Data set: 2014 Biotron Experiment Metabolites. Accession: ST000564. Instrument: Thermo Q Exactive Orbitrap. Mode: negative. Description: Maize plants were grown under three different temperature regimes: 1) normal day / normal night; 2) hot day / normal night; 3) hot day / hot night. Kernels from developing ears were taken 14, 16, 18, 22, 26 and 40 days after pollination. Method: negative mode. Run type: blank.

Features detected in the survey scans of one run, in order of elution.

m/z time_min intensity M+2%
174.887 8.66 2.0e4 -
482.876 8.66 1.8e4 -
121.029 8.67 6.2e4 -
362.941 8.67 1.6e4 -
120.020 8.67 1.6e4 -
195.063 8.67 1.1e5 -
263.051 8.67 5.0e4 -
257.034 8.67 1.6e4 -
268.868 8.68 1.8e4 -
109.041 8.68 1.6e4 -
331.038 8.69 1.6e4 -
245.139 8.70 1.7e4 -
112.954 8.71 3.4e4 -
78.958 8.72 2.8e4 -
140.986 8.73 4.9e4 -
244.897 8.73 1.9e4 -
127.040 8.75 1.6e4 -
385.938 8.75 1.8e4 -
190.991 8.76 3.5e4 -
208.383 8.76 1.6e4 -
436.877 8.77 3.0e4 -
199.097 8.78 1.5e4 -
91.026 8.80 3.4e4 -
128.010 8.81 6.1e4 -
140.986 8.81 5.2e4 -
189.889 8.81 2.3e4 -
429.210 8.81 1.9e4 -
91.021 8.81 1.8e4 -
266.848 8.81 1.6e4 -
113.011 8.82 2.0e4 -
198.113 8.82 1.6e4 -
243.947 8.82 7.3e4 -
361.222 8.83 5.5e4 -
194.966 8.83 4.1e4 -
113.017 8.83 3.6e4 -
91.026 8.83 3.4e4 -
148.918 8.83 3.4e4 -
159.066 8.83 1.7e4 -
92.974 8.84 2.3e4 -
143.035 8.84 1.6e4 -
